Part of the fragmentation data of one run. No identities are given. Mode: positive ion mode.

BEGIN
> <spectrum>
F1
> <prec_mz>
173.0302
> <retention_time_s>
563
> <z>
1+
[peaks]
- {150.0143, 1.00}
- {122.0193, 0.72}
- {99.0034, 0.28}
- {132.0037, 0.21}
- {97.0075, 0.07}
- {104.0086, 0.06}
- {80.9928, 0.04}
- {126.9983, 0.04}
- {173.0300, 0.03}
- {78.9974, 0.03}
- {100.1118, 0.03}
- {148.9770, 0.02}
END

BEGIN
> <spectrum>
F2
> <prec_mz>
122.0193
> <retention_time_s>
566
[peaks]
- {122.0194, 1.00}
- {79.0180, 0.48}
- {56.9652, 0.27}
- {70.0127, 0.19}
- {97.0078, 0.18}
- {88.0232, 0.15}
- {78.9973, 0.13}
- {60.9868, 0.06}
- {99.0035, 0.06}
- {80.9927, 0.04}
- {104.0087, 0.03}
- {111.0328, 0.02}
END

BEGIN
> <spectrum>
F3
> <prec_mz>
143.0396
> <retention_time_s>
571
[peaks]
- {79.0180, 1.00}
- {120.0237, 0.49}
- {88.0234, 0.38}
- {70.0127, 0.37}
- {56.9652, 0.26}
- {114.1153, 0.20}
- {78.9972, 0.14}
- {97.0079, 0.14}
- {60.9867, 0.08}
- {85.0763, 0.04}
- {100.1122, 0.03}
- {61.0076, 0.03}
- {102.0130, 0.03}
- {102.0224, 0.03}
- {72.0809, 0.03}
END

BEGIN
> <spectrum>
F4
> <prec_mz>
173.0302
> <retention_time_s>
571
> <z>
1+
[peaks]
- {150.0143, 1.00}
- {122.0194, 0.76}
- {99.0034, 0.29}
- {132.0037, 0.20}
- {97.0078, 0.07}
- {104.0086, 0.06}
- {80.9928, 0.05}
- {173.0304, 0.04}
- {126.9985, 0.03}
END

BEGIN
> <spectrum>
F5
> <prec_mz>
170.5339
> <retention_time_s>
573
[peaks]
- {145.0154, 1.00}
- {136.0101, 0.93}
- {127.0045, 0.26}
- {56.9652, 0.20}
- {154.0208, 0.12}
- {89.0386, 0.11}
- {108.0150, 0.10}
- {117.9996, 0.08}
- {150.0314, 0.04}
- {99.0096, 0.04}
- {105.0336, 0.03}
- {108.9939, 0.03}
- {88.9520, 0.03}
- {114.0157, 0.02}
- {146.0184, 0.02}
- {99.1368, 0.02}
END

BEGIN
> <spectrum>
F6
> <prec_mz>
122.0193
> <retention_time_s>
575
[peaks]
- {122.0193, 1.00}
- {79.0180, 0.46}
- {56.9652, 0.30}
- {97.0076, 0.21}
- {88.0232, 0.15}
- {70.0127, 0.14}
- {60.9868, 0.13}
- {99.0031, 0.12}
- {78.9971, 0.06}
- {80.9928, 0.05}
- {103.9745, 0.03}
END

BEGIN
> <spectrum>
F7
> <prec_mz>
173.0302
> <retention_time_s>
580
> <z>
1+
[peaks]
- {150.0144, 1.00}
- {122.0195, 0.79}
- {99.0034, 0.27}
- {132.0037, 0.20}
- {104.0086, 0.09}
- {97.0079, 0.07}
- {126.9985, 0.04}
- {80.9930, 0.04}
- {173.0300, 0.03}
END

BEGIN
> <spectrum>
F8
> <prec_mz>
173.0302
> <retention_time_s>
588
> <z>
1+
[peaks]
- {150.0143, 1.00}
- {122.0194, 0.73}
- {99.0035, 0.28}
- {132.0037, 0.20}
- {104.0084, 0.07}
- {97.0077, 0.06}
- {80.9927, 0.05}
- {126.9981, 0.05}
- {78.9972, 0.04}
- {173.0303, 0.03}
END

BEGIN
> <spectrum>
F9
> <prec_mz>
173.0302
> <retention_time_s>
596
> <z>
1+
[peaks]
- {150.0143, 1.00}
- {122.0194, 0.77}
- {99.0034, 0.27}
- {132.0038, 0.20}
- {104.0087, 0.07}
- {97.0077, 0.06}
- {80.9930, 0.04}
- {173.0301, 0.03}
- {78.9972, 0.03}
- {126.9981, 0.03}
- {148.9769, 0.02}
END

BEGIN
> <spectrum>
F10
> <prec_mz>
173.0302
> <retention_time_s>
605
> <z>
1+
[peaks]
- {150.0144, 1.00}
- {122.0194, 0.77}
- {99.0034, 0.29}
- {132.0038, 0.21}
- {97.0077, 0.08}
- {104.0086, 0.07}
- {80.9927, 0.06}
- {126.9984, 0.04}
- {78.9972, 0.03}
END

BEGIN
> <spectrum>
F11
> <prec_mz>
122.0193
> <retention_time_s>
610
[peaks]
- {122.0194, 1.00}
- {79.0180, 0.40}
- {56.9652, 0.29}
- {88.0233, 0.18}
- {97.0077, 0.18}
- {78.9972, 0.14}
- {70.0128, 0.14}
- {99.0032, 0.11}
- {60.9869, 0.06}
- {80.9931, 0.05}
- {104.0086, 0.03}
- {109.1076, 0.03}
- {53.8935, 0.02}
END

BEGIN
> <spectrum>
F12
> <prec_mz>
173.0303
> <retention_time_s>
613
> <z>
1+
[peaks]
- {150.0144, 1.00}
- {122.0195, 0.81}
- {132.0038, 0.36}
- {99.0037, 0.27}
- {80.9928, 0.14}
- {104.0089, 0.08}
- {165.7978, 0.04}
- {71.0544, 0.03}
- {86.0556, 0.03}
END

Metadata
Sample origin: Camellia sinensis
Mass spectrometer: Thermo Q-Exactive Focus
Material: dark tea leaves
Data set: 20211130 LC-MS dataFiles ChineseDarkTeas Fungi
